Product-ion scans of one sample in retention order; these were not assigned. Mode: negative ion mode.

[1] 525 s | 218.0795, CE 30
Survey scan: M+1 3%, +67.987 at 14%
mz 150.0917 intens 100; mz 131.0752 intens 9; mz 132.0816 intens 3

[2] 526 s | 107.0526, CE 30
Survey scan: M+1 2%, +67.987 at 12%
mz 75.0295 intens 100; mz 73.0138 intens 45; mz 107.0525 intens 31; mz 79.3376 intens 3; mz 69.5979 intens 3; mz 62.5096 intens 3

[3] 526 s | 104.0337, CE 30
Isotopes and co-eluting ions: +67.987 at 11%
mz 74.0231 intens 100; mz 72.0076 intens 51; mz 104.0337 intens 30; mz 94.1021 intens 3

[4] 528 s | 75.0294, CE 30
mz 75.0294 intens 100; mz 68.2639 intens 7; mz 63.5320 intens 6

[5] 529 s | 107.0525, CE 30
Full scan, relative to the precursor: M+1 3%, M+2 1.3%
mz 75.0294 intens 100; mz 73.0138 intens 48; mz 107.0525 intens 31

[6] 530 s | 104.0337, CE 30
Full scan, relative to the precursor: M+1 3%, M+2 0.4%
mz 74.0232 intens 100; mz 72.0075 intens 47; mz 104.0337 intens 32

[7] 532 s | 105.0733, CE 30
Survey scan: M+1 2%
mz 105.0732 intens 100; mz 74.6883 intens 11

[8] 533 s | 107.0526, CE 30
mz 75.0294 intens 100; mz 73.0138 intens 46; mz 65.0926 intens 21

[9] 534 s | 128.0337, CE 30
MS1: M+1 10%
mz 128.0338 intens 100; mz 55.2491 intens 9; mz 88.2535 intens 8; mz 77.0044 intens 8; mz 116.6928 intens 8; mz 57.1354 intens 8; mz 59.1199 intens 8; mz 75.9775 intens 8; mz 53.5568 intens 7

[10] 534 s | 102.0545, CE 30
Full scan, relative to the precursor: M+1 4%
mz 102.0546 intens 100; mz 60.8613 intens 24; mz 60.5941 intens 21

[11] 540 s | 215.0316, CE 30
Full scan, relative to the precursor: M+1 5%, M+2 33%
mz 87.9944 intens 100

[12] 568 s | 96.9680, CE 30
mz 78.9575 intens 100; mz 96.9682 intens 12

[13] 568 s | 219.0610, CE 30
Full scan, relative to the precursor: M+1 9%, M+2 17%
mz 145.0602 intens 100; mz 219.0627 intens 86; mz 104.0337 intens 73; mz 103.0496 intens 72; mz 115.0021 intens 54; mz 173.0439 intens 43; mz 88.0387 intens 37; mz 73.0393 intens 25; mz 71.0123 intens 21; mz 175.0715 intens 17;
mz 71.0237 intens 15; mz 191.0551 intens 15; mz 201.0517 intens 6; mz 189.0509 intens 5; mz 93.0328 intens 5; mz 157.0604 intens 5; mz 211.1469 intens 5; mz 55.9222 intens 5

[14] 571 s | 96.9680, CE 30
mz 78.9575 intens 100; mz 96.9680 intens 11

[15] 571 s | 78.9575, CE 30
mz 78.9575 intens 100; mz 63.5600 intens 2

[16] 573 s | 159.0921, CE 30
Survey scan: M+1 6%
mz 159.0920 intens 100; mz 96.0632 intens 13; mz 140.0533 intens 13; mz 97.0691 intens 12; mz 115.1020 intens 12; mz 141.0590 intens 11; mz 83.0555 intens 3; mz 112.0808 intens 2; mz 112.9405 intens 2

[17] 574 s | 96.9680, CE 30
mz 78.9574 intens 100; mz 96.9679 intens 15

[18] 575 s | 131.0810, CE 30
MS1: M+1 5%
mz 131.0810 intens 100; mz 54.2803 intens 3; mz 81.8526 intens 3; mz 97.8885 intens 3

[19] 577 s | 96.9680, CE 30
mz 78.9575 intens 100; mz 96.9681 intens 16

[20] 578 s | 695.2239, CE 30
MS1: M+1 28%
mz 191.0548 intens 100

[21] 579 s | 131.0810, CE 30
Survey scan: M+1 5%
mz 131.0809 intens 100; mz 116.0939 intens 6; mz 120.5120 intens 6; mz 116.4432 intens 6

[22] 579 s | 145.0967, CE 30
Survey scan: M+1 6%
mz 145.0968 intens 100; mz 65.2218 intens 3; mz 56.8519 intens 2; mz 104.0952 intens 2; mz 73.6698 intens 2

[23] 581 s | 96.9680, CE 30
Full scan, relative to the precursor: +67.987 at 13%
mz 78.9575 intens 100; mz 96.9681 intens 14

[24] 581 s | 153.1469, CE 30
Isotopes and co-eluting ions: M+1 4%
mz 153.1469 intens 100; mz 137.0340 intens 5; mz 93.0439 intens 4; mz 110.0709 intens 1; mz 126.9309 intens 1

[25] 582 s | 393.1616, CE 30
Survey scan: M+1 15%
mz 393.1638 intens 100; mz 319.1224 intens 88; mz 349.1332 intens 86; mz 191.0543 intens 83; mz 179.0543 intens 71; mz 289.1154 intens 69; mz 245.0893 intens 62; mz 82.9614 intens 61; mz 135.0936 intens 51; mz 113.0464 intens 50;
mz 296.3214 intens 48

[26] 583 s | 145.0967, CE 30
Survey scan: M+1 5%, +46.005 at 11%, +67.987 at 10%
mz 145.0968 intens 100; mz 115.8800 intens 5; mz 67.1573 intens 4

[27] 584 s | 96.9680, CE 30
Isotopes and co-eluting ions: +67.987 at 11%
mz 78.9575 intens 100; mz 96.9680 intens 12

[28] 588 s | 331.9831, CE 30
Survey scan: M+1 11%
mz 287.9935 intens 100; mz 275.9930 intens 51; mz 99.9242 intens 28; mz 285.9778 intens 21; mz 331.9831 intens 18; mz 198.9428 intens 17; mz 257.9825 intens 7; mz 228.9806 intens 6; mz 190.9069 intens 6; mz 128.9265 intens 5;
mz 172.0731 intens 5

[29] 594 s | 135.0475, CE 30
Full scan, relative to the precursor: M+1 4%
mz 91.0577 intens 100; mz 75.0071 intens 61; mz 135.0470 intens 18; mz 90.0297 intens 7; mz 53.9436 intens 7

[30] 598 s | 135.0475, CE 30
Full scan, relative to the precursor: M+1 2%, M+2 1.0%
mz 91.0577 intens 100; mz 75.0073 intens 82; mz 135.0480 intens 17; mz 117.0143 intens 10; mz 126.8516 intens 10

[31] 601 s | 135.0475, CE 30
mz 91.0576 intens 100; mz 75.0071 intens 97; mz 135.0468 intens 12; mz 111.9508 intens 11

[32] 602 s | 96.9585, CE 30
mz 96.9585 intens 100; mz 78.9575 intens 13; mz 79.9558 intens 6

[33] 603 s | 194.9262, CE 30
mz 96.9585 intens 100; mz 75.0072 intens 25; mz 129.0178 intens 10; mz 177.0386 intens 5; mz 59.0122 intens 4; mz 87.0071 intens 3

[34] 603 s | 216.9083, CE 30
mz 96.9585 intens 100; mz 145.0964 intens 6

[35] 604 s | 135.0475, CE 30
mz 75.0073 intens 100; mz 91.0578 intens 58; mz 135.0469 intens 15

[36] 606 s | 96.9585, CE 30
mz 96.9585 intens 100; mz 78.9575 intens 9; mz 79.9557 intens 5

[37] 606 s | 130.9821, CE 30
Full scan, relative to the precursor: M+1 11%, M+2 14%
mz 117.8035 intens 100; mz 112.8416 intens 92; mz 71.7305 intens 89; mz 52.0685 intens 78

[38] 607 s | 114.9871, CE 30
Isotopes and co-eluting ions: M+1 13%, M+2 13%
mz 102.9871 intens 100

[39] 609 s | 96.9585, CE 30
mz 96.9585 intens 100; mz 78.9575 intens 24; mz 79.9558 intens 5; mz 57.0089 intens 1; mz 58.0232 intens 1; mz 57.9462 intens 1

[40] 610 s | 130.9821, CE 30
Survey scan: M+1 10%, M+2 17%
mz 72.3747 intens 100; mz 94.8418 intens 91; mz 102.0704 intens 88

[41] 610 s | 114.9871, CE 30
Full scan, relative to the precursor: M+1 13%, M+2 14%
mz 102.9871 intens 100; mz 71.0909 intens 4; mz 105.9292 intens 4; mz 73.7349 intens 4; mz 100.7598 intens 3

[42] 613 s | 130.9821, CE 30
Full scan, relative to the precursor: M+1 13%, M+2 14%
mz 82.7985 intens 100; mz 118.9648 intens 89; mz 68.4679 intens 72; mz 55.4918 intens 71

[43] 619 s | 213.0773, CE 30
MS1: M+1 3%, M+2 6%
mz 213.0771 intens 100; mz 64.9687 intens 12; mz 149.1150 intens 11; mz 147.0993 intens 3; mz 63.9609 intens 3; mz 93.0524 intens 2; mz 202.2479 intens 2; mz 142.0050 intens 2; mz 143.9073 intens 1; mz 61.0019 intens 1

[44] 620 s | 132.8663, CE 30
mz 132.8664 intens 100; mz 51.2977 intens 3; mz 62.9196 intens 3; mz 76.1414 intens 3

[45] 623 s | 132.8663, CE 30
mz 132.8664 intens 100; mz 117.7418 intens 3; mz 77.5745 intens 3; mz 55.3134 intens 2; mz 104.8184 intens 2; mz 102.7088 intens 2; mz 54.4111 intens 2; mz 73.5545 intens 2

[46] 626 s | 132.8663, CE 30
mz 132.8663 intens 100; mz 93.4445 intens 2; mz 58.1819 intens 2; mz 67.2453 intens 2; mz 76.1137 intens 2; mz 103.7685 intens 2; mz 106.7163 intens 2; mz 57.3676 intens 2

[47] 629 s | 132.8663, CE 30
mz 132.8664 intens 100; mz 72.4563 intens 3; mz 128.4735 intens 3; mz 95.8224 intens 3; mz 121.4202 intens 3

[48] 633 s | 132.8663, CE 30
mz 132.8664 intens 100; mz 50.9500 intens 3; mz 88.1072 intens 2; mz 62.9039 intens 2; mz 75.0404 intens 2

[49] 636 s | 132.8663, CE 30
mz 132.8663 intens 100; mz 82.8203 intens 2; mz 101.3927 intens 2; mz 90.7902 intens 2; mz 56.9382 intens 2; mz 51.1317 intens 2; mz 114.0816 intens 2

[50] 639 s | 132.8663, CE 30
mz 132.8663 intens 100; mz 63.7215 intens 2; mz 53.8272 intens 2; mz 66.7907 intens 2

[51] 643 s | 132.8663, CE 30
mz 132.8662 intens 100; mz 59.6413 intens 2

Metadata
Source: Homo sapiens
Mass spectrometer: Thermo Q Exactive Plus Orbitrap
Preparation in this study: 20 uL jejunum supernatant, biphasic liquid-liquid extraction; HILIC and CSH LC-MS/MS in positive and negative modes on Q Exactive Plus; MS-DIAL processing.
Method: HILIC, negative mode
Material: jejunum lumen supernatant
Time: time point 16
Sample: factor: Time point 16
Study: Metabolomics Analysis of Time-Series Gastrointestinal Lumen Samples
